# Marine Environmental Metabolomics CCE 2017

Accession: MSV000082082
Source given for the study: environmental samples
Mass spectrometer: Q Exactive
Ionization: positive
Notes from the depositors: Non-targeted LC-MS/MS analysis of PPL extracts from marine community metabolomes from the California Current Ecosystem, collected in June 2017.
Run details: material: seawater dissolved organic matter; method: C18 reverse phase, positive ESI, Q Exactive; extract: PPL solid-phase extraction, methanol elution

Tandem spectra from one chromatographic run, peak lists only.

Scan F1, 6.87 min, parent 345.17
(119.085,6.57)
(121.101,6.51)
(157.101,6.13)
(253.159,6.48)
(281.154,9.95)
(285.149,7.55)
(299.164,18.15)
(327.158,21.41)
(327.197,6.41)
(345.168,100.00)

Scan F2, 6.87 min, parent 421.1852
(107.086,69.74)
(133.101,59.44)
(135.081,58.80)
(311.163,75.14)
(339.159,69.80)
(357.170,68.53)
(385.162,89.07)
(385.204,67.58)
(403.170,100.00)
(403.216,80.10)

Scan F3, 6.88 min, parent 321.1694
(93.070,17.26)
(107.086,17.15)
(159.117,18.86)
(229.159,19.85)
(257.154,42.31)
(261.149,20.25)
(275.164,39.70)
(285.148,29.91)
(303.159,60.64)
(321.169,100.00)

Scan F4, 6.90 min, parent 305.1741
(151.075,20.69)
(157.102,17.26)
(159.117,21.14)
(171.117,19.12)
(241.158,20.35)
(245.153,20.26)
(259.170,30.05)
(269.154,21.15)
(287.164,49.73)
(305.174,100.00)

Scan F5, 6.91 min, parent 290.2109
(91.054,96.19)
(109.101,21.67)
(117.070,94.58)
(129.070,25.46)
(131.086,99.66)
(143.086,25.39)
(181.101,24.94)
(237.164,41.38)
(272.201,34.99)
(290.211,100.00)

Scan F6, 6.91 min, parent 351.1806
(145.101,33.47)
(161.096,32.18)
(171.117,35.33)
(259.169,39.01)
(269.154,47.78)
(287.164,75.98)
(305.175,45.63)
(315.158,58.84)
(333.170,82.18)
(351.179,100.00)

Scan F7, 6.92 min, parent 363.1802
(119.086,13.87)
(253.160,13.94)
(257.154,14.33)
(271.169,22.50)
(281.154,18.86)
(299.164,34.64)
(317.175,25.95)
(327.159,25.05)
(345.170,45.04)
(363.179,100.00)

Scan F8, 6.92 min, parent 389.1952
(107.086,10.36)
(283.169,10.82)
(297.185,11.71)
(325.143,12.25)
(325.180,18.99)
(343.191,15.97)
(353.175,18.90)
(371.147,13.90)
(371.186,31.91)
(389.195,100.00)

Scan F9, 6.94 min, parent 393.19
(107.086,22.86)
(311.164,30.05)
(329.137,22.91)
(329.175,43.70)
(347.149,21.36)
(347.182,22.68)
(357.170,35.79)
(375.137,23.10)
(375.181,49.51)
(393.189,100.00)

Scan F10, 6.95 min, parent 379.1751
(157.101,25.61)
(269.152,32.30)
(287.164,27.25)
(297.148,36.04)
(315.159,52.00)
(333.169,38.79)
(343.154,37.35)
(361.164,68.75)
(361.204,27.78)
(379.173,100.00)

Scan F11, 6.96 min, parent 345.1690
(145.101,4.73)
(157.102,4.49)
(159.117,4.73)
(239.143,5.42)
(253.159,4.66)
(281.154,6.77)
(299.164,7.96)
(327.159,14.88)
(327.196,4.81)
(345.166,100.00)

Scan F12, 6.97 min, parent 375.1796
(119.086,6.96)
(269.153,6.52)
(283.169,9.49)
(311.164,10.45)
(329.175,12.49)
(339.160,9.12)
(339.196,6.67)
(357.169,18.48)
(357.208,9.45)
(375.178,100.00)

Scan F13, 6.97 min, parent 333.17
(133.101,16.13)
(145.101,14.56)
(171.117,27.05)
(251.143,14.50)
(269.153,32.18)
(287.164,31.57)
(297.148,23.75)
(315.159,43.04)
(315.196,15.58)
(333.169,100.00)

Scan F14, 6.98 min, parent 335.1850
(119.086,30.25)
(243.138,34.81)
(271.133,37.29)
(271.169,47.71)
(289.143,37.52)
(289.179,44.01)
(299.164,49.30)
(317.138,48.85)
(317.175,61.70)
(335.185,100.00)

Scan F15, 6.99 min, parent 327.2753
(81.070,4.30)
(152.143,16.11)
(170.154,10.26)
(212.176,31.20)
(250.216,7.71)
(267.242,8.94)
(268.227,14.23)
(293.222,3.96)
(310.249,12.98)
(327.276,100.00)

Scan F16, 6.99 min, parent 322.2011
(121.065,16.74)
(124.076,6.14)
(138.092,4.58)
(220.135,5.00)
(287.164,5.62)
(304.160,7.43)
(304.192,26.64)
(305.139,6.87)
(305.175,6.26)
(322.202,100.00)

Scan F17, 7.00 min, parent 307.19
(109.065,10.64)
(123.081,12.61)
(151.076,100.00)
(189.128,29.93)
(207.138,40.84)
(231.138,13.40)
(249.148,10.57)
(289.143,10.19)
(289.180,12.56)
(307.190,37.26)

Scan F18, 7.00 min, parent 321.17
(119.086,18.66)
(145.101,19.98)
(229.159,19.12)
(243.138,20.68)
(257.154,37.01)
(261.149,23.67)
(275.164,40.92)
(285.149,29.22)
(303.159,59.47)
(321.169,100.00)

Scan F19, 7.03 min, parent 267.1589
(99.044,25.42)
(107.086,23.03)
(119.086,22.85)
(151.075,70.75)
(189.127,28.44)
(191.143,26.83)
(193.086,72.95)
(231.139,43.80)
(249.148,82.52)
(267.158,100.00)

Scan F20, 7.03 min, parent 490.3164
(93.070,3.79)
(110.097,78.08)
(150.128,2.36)
(416.317,8.87)
(454.293,2.61)
(472.306,39.55)
(490.317,100.00)

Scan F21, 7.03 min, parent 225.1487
(95.086,8.24)
(107.086,13.61)
(109.101,100.00)
(121.101,17.85)
(147.117,19.62)
(149.096,30.59)
(165.128,11.84)
(189.128,16.33)
(207.138,18.58)
(225.149,28.61)

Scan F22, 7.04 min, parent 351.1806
(101.060,100.00)
(119.086,52.10)
(165.091,61.81)
(259.169,49.34)
(287.164,83.52)
(305.175,51.14)
(309.170,96.69)
(315.158,48.79)
(333.170,93.89)
(351.180,79.76)

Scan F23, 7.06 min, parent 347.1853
(157.101,6.37)
(199.112,6.62)
(283.169,13.67)
(287.164,7.20)
(301.143,7.17)
(301.180,13.51)
(311.164,10.81)
(329.138,10.10)
(329.175,22.27)
(347.184,100.00)

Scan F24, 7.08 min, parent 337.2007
(97.029,24.58)
(151.076,30.96)
(189.127,10.67)
(207.138,16.77)
(235.133,80.13)
(245.153,12.05)
(273.148,13.99)
(319.153,18.42)
(319.190,11.24)
(337.200,100.00)

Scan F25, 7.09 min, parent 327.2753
(152.144,16.98)
(170.154,13.60)
(195.149,5.38)
(212.176,33.03)
(250.217,6.74)
(267.243,10.28)
(268.227,14.34)
(293.222,4.58)
(310.248,14.28)
(327.275,100.00)

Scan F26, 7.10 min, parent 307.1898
(109.065,7.30)
(123.080,11.66)
(151.076,100.00)
(189.127,28.08)
(207.138,45.43)
(213.127,4.06)
(233.117,4.06)
(249.148,5.12)
(289.179,8.91)
(307.189,23.30)

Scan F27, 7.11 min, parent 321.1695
(105.070,40.89)
(119.086,43.65)
(131.086,74.61)
(133.101,41.06)
(145.101,100.00)
(187.148,44.36)
(211.148,62.21)
(229.159,71.68)
(303.158,43.09)
(321.168,91.80)

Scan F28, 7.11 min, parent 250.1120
(134.046,4.35)
(182.050,100.00)
(194.050,15.15)
(250.112,56.54)

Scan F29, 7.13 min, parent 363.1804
(119.086,13.23)
(257.153,13.81)
(271.169,18.75)
(281.154,17.29)
(285.148,13.85)
(299.164,32.18)
(317.175,26.78)
(327.159,25.78)
(345.169,56.64)
(363.179,100.00)

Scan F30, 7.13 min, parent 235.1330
(107.086,16.98)
(119.086,7.83)
(133.101,5.94)
(147.117,8.67)
(151.076,32.10)
(175.112,11.25)
(177.091,53.71)
(189.128,9.42)
(217.123,9.37)
(235.133,100.00)

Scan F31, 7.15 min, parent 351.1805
(133.101,29.32)
(171.117,32.20)
(245.154,33.64)
(259.171,35.74)
(269.153,32.52)
(287.164,69.19)
(305.174,41.09)
(315.159,59.23)
(333.169,79.49)
(351.179,100.00)

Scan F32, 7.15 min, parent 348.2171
(120.081,14.11)
(121.065,18.21)
(143.086,100.00)
(145.101,18.13)
(157.101,11.57)
(160.112,32.45)
(235.148,26.64)
(253.159,50.20)
(270.185,16.17)
(312.196,38.75)

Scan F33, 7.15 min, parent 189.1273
(105.070,5.26)
(119.086,9.22)
(145.101,18.98)
(147.081,5.00)
(147.117,16.96)
(156.094,26.34)
(159.117,12.68)
(171.117,62.16)
(174.104,6.12)
(189.128,100.00)

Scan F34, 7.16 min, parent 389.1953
(75.044,14.49)
(119.086,7.55)
(197.132,7.95)
(325.180,13.18)
(329.175,8.46)
(343.191,14.92)
(353.175,12.13)
(371.147,10.29)
(371.186,22.31)
(389.195,100.00)

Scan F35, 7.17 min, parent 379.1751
(81.070,25.71)
(107.086,27.00)
(287.163,26.07)
(315.158,40.06)
(319.154,29.66)
(333.170,40.06)
(343.154,42.14)
(361.163,51.22)
(361.203,31.15)
(379.173,100.00)

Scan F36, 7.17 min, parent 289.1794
(85.065,15.62)
(187.112,15.00)
(189.127,17.52)
(205.122,16.38)
(213.128,26.25)
(219.138,15.39)
(229.158,23.10)
(231.138,88.87)
(271.169,36.50)
(289.180,100.00)

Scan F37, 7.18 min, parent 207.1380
(85.029,86.28)
(105.070,32.08)
(119.086,43.99)
(121.101,28.66)
(123.117,57.28)
(133.101,28.32)
(147.117,75.44)
(161.096,33.03)
(189.127,61.77)
(207.138,100.00)

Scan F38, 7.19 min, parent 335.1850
(119.086,6.86)
(135.117,10.99)
(145.101,6.30)
(151.076,5.78)
(271.168,9.89)
(289.179,13.37)
(299.164,5.68)
(317.138,8.64)
(317.175,18.88)
(335.183,100.00)

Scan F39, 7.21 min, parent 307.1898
(111.081,38.33)
(133.101,36.14)
(145.101,36.71)
(151.076,66.53)
(243.138,39.58)
(261.184,43.23)
(271.170,49.89)
(289.144,45.56)
(289.180,75.98)
(307.190,100.00)

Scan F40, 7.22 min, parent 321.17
(105.070,29.13)
(119.086,32.91)
(131.086,60.89)
(133.101,34.20)
(145.101,74.27)
(187.148,55.37)
(211.148,58.64)
(229.159,71.09)
(303.158,46.46)
(321.168,100.00)

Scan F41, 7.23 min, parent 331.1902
(107.086,25.95)
(135.044,36.21)
(151.076,38.72)
(163.112,66.70)
(167.070,26.42)
(207.138,29.57)
(223.133,27.39)
(229.123,41.19)
(313.180,52.64)
(331.189,100.00)

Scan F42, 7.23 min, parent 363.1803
(133.101,14.45)
(145.102,13.89)
(171.117,13.49)
(271.169,22.05)
(281.154,16.30)
(299.164,33.15)
(317.175,26.93)
(327.160,18.93)
(345.170,42.68)
(363.180,100.00)

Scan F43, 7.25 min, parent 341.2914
(152.144,26.86)
(170.154,14.48)
(212.176,12.82)
(226.192,10.01)
(250.216,7.60)
(267.243,24.16)
(268.227,20.63)
(293.222,6.00)
(324.266,5.88)
(341.292,100.00)

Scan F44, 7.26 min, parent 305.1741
(109.065,15.89)
(151.076,21.88)
(159.117,14.04)
(173.096,14.26)
(185.133,12.14)
(245.154,21.23)
(259.169,15.36)
(263.164,54.59)
(287.164,27.10)
(305.172,100.00)

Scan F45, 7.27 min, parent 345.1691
(119.086,5.43)
(157.101,4.73)
(175.076,12.12)
(193.086,5.95)
(253.159,4.82)
(281.153,6.20)
(299.164,8.66)
(327.159,13.90)
(327.196,6.26)
(345.168,100.00)

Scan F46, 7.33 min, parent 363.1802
(145.101,16.65)
(171.117,15.55)
(257.153,15.41)
(271.169,27.03)
(281.154,18.07)
(299.164,39.48)
(317.175,33.64)
(327.159,27.69)
(345.170,46.46)
(363.179,100.00)

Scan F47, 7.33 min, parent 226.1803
(81.070,22.14)
(83.086,20.09)
(95.086,17.48)
(97.101,13.11)
(107.086,15.58)
(121.101,13.28)
(163.148,28.12)
(180.175,64.11)
(181.159,8.62)
(226.180,100.00)

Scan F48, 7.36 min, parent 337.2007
(97.029,30.74)
(119.086,12.73)
(151.076,33.96)
(189.128,18.24)
(207.138,16.48)
(235.133,100.00)
(273.149,15.60)
(319.154,19.79)
(319.190,16.70)
(337.201,98.78)

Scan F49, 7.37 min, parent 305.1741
(163.076,10.57)
(173.096,100.00)
(201.128,15.93)
(205.122,14.42)
(227.143,10.05)
(229.122,11.83)
(245.154,33.06)
(259.170,11.84)
(287.164,25.98)
(305.174,48.49)

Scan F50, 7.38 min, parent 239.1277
(83.086,100.00)
(107.086,69.58)
(109.101,44.02)
(111.081,65.19)
(125.096,47.17)
(153.091,39.75)
(179.107,64.21)
(181.086,59.86)
(197.117,56.30)
(239.127,73.78)

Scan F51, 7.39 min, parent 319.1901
(81.070,47.16)
(93.070,46.23)
(171.117,45.04)
(189.091,47.50)
(227.143,38.31)
(255.139,37.61)
(273.148,43.81)
(301.143,53.05)
(301.179,37.75)
(319.190,100.00)

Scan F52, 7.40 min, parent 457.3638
(81.070,11.99)
(107.086,18.16)
(109.101,15.45)
(119.086,7.10)
(121.101,15.55)
(147.117,6.84)
(403.335,13.46)
(421.342,13.35)
(439.353,12.71)
(457.363,100.00)

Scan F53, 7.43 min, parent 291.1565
(145.102,9.96)
(155.107,11.08)
(161.133,9.67)
(171.117,10.13)
(219.139,10.06)
(227.143,10.57)
(245.154,12.94)
(273.149,13.21)
(273.183,15.81)
(291.157,100.00)

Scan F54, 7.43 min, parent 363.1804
(157.101,23.29)
(171.117,17.20)
(257.154,20.23)
(271.169,28.15)
(285.149,19.84)
(299.164,42.29)
(317.175,26.42)
(327.159,27.05)
(345.170,55.62)
(363.179,100.00)

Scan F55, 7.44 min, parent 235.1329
(83.049,15.36)
(119.086,13.67)
(147.117,15.32)
(149.096,11.83)
(175.075,20.24)
(175.112,23.54)
(179.070,100.00)
(189.128,25.81)
(217.123,35.33)
(235.132,60.11)

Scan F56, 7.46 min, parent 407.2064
(95.049,19.58)
(107.086,25.34)
(121.102,21.95)
(145.101,18.96)
(147.081,21.61)
(325.180,21.35)
(343.191,29.17)
(371.187,23.55)
(389.197,60.11)
(407.206,100.00)

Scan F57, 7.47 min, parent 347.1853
(133.101,6.57)
(157.101,7.33)
(171.117,7.78)
(185.133,6.48)
(241.159,7.43)
(283.169,16.65)
(301.180,16.20)
(311.164,10.61)
(329.174,26.29)
(347.184,100.00)

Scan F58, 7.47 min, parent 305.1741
(107.086,16.35)
(109.065,17.71)
(151.076,22.41)
(217.159,20.36)
(227.143,16.25)
(245.154,23.25)
(259.169,31.15)
(269.154,16.60)
(287.164,41.24)
(305.174,100.00)

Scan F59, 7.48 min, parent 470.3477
(81.070,100.00)
(93.070,72.71)
(95.086,81.05)
(105.070,61.77)
(107.086,48.73)
(119.086,47.12)
(121.101,53.37)
(123.080,50.24)
(133.101,51.12)
(145.101,58.54)

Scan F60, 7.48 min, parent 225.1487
(81.070,11.54)
(85.029,87.50)
(107.086,9.05)
(109.101,12.89)
(121.101,14.05)
(123.117,100.00)
(149.096,13.59)
(189.128,8.22)
(207.138,30.83)
(225.147,7.62)

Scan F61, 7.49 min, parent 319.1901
(107.086,33.52)
(157.102,30.18)
(171.117,32.56)
(185.133,33.04)
(227.143,41.84)
(259.170,33.98)
(273.148,36.23)
(301.143,45.98)
(301.179,54.54)
(319.191,100.00)

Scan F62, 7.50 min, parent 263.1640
(119.086,6.71)
(133.101,6.48)
(147.081,11.62)
(159.117,5.11)
(161.096,10.40)
(189.091,8.71)
(203.143,8.75)
(207.102,9.79)
(245.154,7.14)
(263.164,100.00)

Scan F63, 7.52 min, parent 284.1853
(95.086,8.70)
(97.065,16.00)
(113.096,30.66)
(155.107,100.00)

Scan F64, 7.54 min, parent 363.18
(107.086,20.32)
(133.102,19.80)
(257.154,20.51)
(271.168,25.32)
(281.155,18.04)
(299.164,34.59)
(317.175,26.42)
(327.160,21.19)
(345.170,43.60)
(363.179,100.00)

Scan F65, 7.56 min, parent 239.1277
(83.049,29.66)
(109.101,19.32)
(151.112,15.88)
(153.091,15.91)
(179.107,44.31)
(181.086,19.09)
(193.122,16.83)
(197.117,92.63)
(221.117,17.07)
(239.128,100.00)

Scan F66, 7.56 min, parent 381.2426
(95.049,20.79)
(105.070,10.34)
(119.086,11.08)
(133.101,10.30)
(145.101,14.09)
(147.080,11.61)
(151.076,13.73)
(161.096,12.82)
(173.096,34.30)
(381.243,100.00)

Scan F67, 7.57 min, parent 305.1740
(151.076,22.44)
(159.117,27.76)
(163.076,37.62)
(177.128,54.39)
(181.086,38.75)
(205.122,36.23)
(245.154,22.11)
(259.169,42.55)
(287.164,45.68)
(305.174,100.00)

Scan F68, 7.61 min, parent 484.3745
(76.040,30.88)
(81.070,9.37)
(95.086,12.61)
(100.039,15.97)
(118.050,7.35)
(118.086,18.96)
(129.066,9.12)
(296.258,18.75)
(367.296,100.00)
(484.375,37.60)

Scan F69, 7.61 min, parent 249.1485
(95.049,100.00)
(119.086,13.18)
(145.102,9.05)
(147.080,12.95)
(171.117,9.50)
(185.133,10.35)
(189.128,13.76)
(203.144,11.94)
(231.138,15.05)
(249.148,45.24)

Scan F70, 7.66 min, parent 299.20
(129.070,28.00)
(145.101,29.35)
(169.101,27.71)
(171.117,25.44)
(183.117,30.13)
(185.096,23.89)
(187.112,35.91)
(229.123,30.86)
(281.190,33.81)
(299.199,100.00)

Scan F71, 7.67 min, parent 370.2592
(79.055,53.12)
(91.054,84.03)
(105.070,52.88)
(117.070,100.00)
(131.085,85.35)
(145.101,70.12)
(157.101,73.39)
(173.133,52.00)
(183.117,72.66)
(201.127,63.28)

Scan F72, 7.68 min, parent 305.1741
(107.086,13.11)
(119.086,13.02)
(151.076,14.33)
(203.107,13.67)
(245.154,17.52)
(247.132,12.35)
(259.169,19.02)
(269.153,12.19)
(287.164,36.23)
(305.173,100.00)

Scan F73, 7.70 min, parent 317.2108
(131.085,52.87)
(155.086,57.41)
(157.101,60.31)
(197.133,85.18)
(215.143,86.23)
(219.102,80.09)
(271.169,62.70)
(299.164,100.00)
(299.201,56.72)
(317.212,74.87)

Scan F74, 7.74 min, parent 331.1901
(107.086,8.93)
(135.080,8.52)
(229.123,9.80)
(271.169,8.75)
(285.148,8.28)
(285.185,10.93)
(295.169,10.95)
(313.143,8.23)
(313.179,23.33)
(331.189,100.00)

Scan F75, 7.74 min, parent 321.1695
(157.102,18.97)
(215.143,18.53)
(229.159,18.23)
(243.138,18.16)
(257.154,32.64)
(261.149,20.07)
(275.164,33.33)
(285.148,22.22)
(303.158,59.52)
(321.168,100.00)

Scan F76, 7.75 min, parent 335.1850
(95.085,22.45)
(107.086,24.60)
(109.101,48.34)
(119.086,22.29)
(157.101,24.44)
(171.117,24.39)
(271.169,37.33)
(299.163,22.00)
(317.175,45.43)
(335.184,100.00)

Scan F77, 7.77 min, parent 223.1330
(85.029,100.00)
(107.086,3.53)
(121.101,8.18)
(139.112,68.95)
(159.117,3.47)
(163.112,6.03)
(165.091,16.75)
(177.127,3.84)
(205.122,6.03)
(223.133,7.86)

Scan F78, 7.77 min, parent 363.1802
(119.086,15.99)
(257.154,15.48)
(271.169,21.80)
(281.153,17.65)
(299.164,24.13)
(317.175,26.59)
(327.158,29.66)
(345.170,54.79)
(345.207,15.37)
(363.179,100.00)

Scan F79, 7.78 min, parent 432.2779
(81.070,22.78)
(83.049,20.45)
(95.086,29.00)
(109.101,18.52)
(121.101,18.52)
(123.117,12.62)
(126.022,100.00)
(163.112,12.27)
(208.064,26.05)
(414.268,11.30)

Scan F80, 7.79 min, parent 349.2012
(107.086,24.56)
(119.086,20.87)
(135.081,22.39)
(151.075,23.85)
(159.117,22.05)
(285.185,41.89)
(313.179,34.06)
(331.153,22.27)
(331.190,72.71)
(349.200,100.00)

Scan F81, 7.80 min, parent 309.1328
(97.065,24.56)
(113.096,51.17)
(155.107,100.00)
(197.081,17.98)
(199.075,16.28)
(217.086,17.35)
(231.102,31.05)
(259.096,24.65)
(263.127,16.11)
(291.123,31.13)

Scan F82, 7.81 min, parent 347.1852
(84.081,11.66)
(107.086,15.37)
(145.102,12.16)
(157.101,14.27)
(193.086,46.63)
(255.174,12.10)
(283.169,18.75)
(301.179,18.09)
(329.174,37.60)
(347.184,100.00)

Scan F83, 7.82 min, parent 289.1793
(95.049,20.32)
(109.065,46.61)
(109.101,13.51)
(137.096,4.25)
(151.076,100.00)
(175.076,8.41)
(213.128,7.26)
(231.138,4.28)
(233.117,6.13)
(289.180,13.18)

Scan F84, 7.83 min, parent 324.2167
(95.049,3.61)
(109.065,53.12)
(109.101,93.99)
(127.112,3.67)
(137.096,4.56)
(151.076,100.00)
(155.107,4.04)
(231.138,5.34)
(233.117,4.91)
(289.180,14.50)

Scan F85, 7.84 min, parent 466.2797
(84.044,9.16)
(102.055,16.94)
(124.076,8.46)
(125.060,4.83)
(128.071,3.05)
(142.086,8.78)
(222.150,5.18)
(234.149,10.45)
(448.270,100.00)
(466.281,72.56)

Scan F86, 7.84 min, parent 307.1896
(95.086,24.96)
(109.065,26.78)
(109.101,67.19)
(151.075,40.82)
(189.127,14.81)
(231.138,19.20)
(249.148,23.14)
(271.169,14.98)
(289.179,51.61)
(307.190,100.00)

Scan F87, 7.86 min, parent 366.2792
(84.081,4.41)
(105.070,4.26)
(145.101,4.28)
(174.128,10.96)
(175.136,4.50)
(240.176,4.35)
(258.185,7.09)
(325.141,11.35)
(348.269,37.87)
(366.280,100.00)

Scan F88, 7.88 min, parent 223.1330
(83.086,4.31)
(85.029,100.00)
(107.086,11.54)
(121.101,6.33)
(125.096,14.40)
(139.112,72.46)
(165.091,7.91)
(181.122,9.77)
(223.133,11.09)

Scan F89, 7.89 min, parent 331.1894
(107.085,6.71)
(161.096,5.74)
(177.089,6.06)
(231.138,6.57)
(271.170,8.67)
(285.184,9.78)
(289.179,5.55)
(313.143,6.90)
(313.179,15.64)
(331.189,100.00)

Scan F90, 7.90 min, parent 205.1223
(85.028,51.81)
(117.070,13.20)
(121.101,16.71)
(145.101,75.88)
(149.060,58.50)
(159.117,41.89)
(163.112,20.63)
(177.127,13.98)
(187.112,36.13)
(205.122,100.00)

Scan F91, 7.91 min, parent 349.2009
(81.070,14.89)
(95.086,14.42)
(107.086,17.82)
(151.075,22.24)
(159.117,13.06)
(285.185,22.13)
(303.195,14.83)
(313.180,19.15)
(331.190,32.13)
(349.200,100.00)

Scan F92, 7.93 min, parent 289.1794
(105.070,17.22)
(109.065,23.44)
(145.101,21.20)
(151.076,26.27)
(159.117,17.74)
(229.123,17.52)
(229.158,18.23)
(231.139,20.51)
(271.169,43.21)
(289.179,100.00)

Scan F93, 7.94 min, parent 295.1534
(81.070,17.27)
(85.065,34.20)
(181.086,19.70)
(197.081,100.00)
(203.108,15.66)
(217.122,15.98)
(245.117,26.03)
(263.128,18.09)
(277.143,20.34)
(295.154,31.18)

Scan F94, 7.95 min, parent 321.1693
(81.070,24.65)
(93.070,26.83)
(109.101,74.71)
(119.086,27.91)
(145.102,27.93)
(257.155,50.29)
(275.165,33.40)
(285.149,25.68)
(303.160,51.46)
(321.170,100.00)

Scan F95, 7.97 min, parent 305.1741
(107.085,14.03)
(109.065,18.48)
(151.075,21.88)
(157.101,13.98)
(159.117,15.94)
(241.159,17.36)
(245.153,17.82)
(259.169,30.10)
(287.164,41.72)
(305.174,100.00)

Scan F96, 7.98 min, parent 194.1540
(83.086,0.87)
(107.049,1.36)
(135.044,18.33)
(149.060,0.91)
(150.062,0.61)
(166.160,0.81)
(194.154,100.00)

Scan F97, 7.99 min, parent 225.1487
(85.029,41.94)
(99.044,100.00)
(107.086,55.22)
(109.065,43.68)
(121.101,45.17)
(123.117,43.36)
(167.107,53.71)
(183.138,50.98)
(207.138,47.19)
(225.149,41.60)

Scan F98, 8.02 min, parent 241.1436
(107.086,33.20)
(119.086,22.94)
(121.101,100.00)
(125.096,41.50)
(135.117,93.95)
(163.112,48.29)
(181.122,40.26)
(205.123,54.64)
(223.133,39.70)
(241.143,55.96)

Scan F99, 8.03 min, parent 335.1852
(95.086,24.10)
(119.086,25.02)
(133.102,27.17)
(159.117,28.16)
(257.154,23.64)
(271.169,42.41)
(289.180,41.39)
(299.164,29.95)
(317.175,44.54)
(335.184,100.00)

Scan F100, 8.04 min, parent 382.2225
(81.070,7.09)
(147.117,9.69)
(195.137,11.95)
(273.185,18.57)
(291.195,17.87)
(301.180,23.22)
(319.191,17.37)
(329.176,8.96)
(347.186,100.00)
(365.197,49.80)
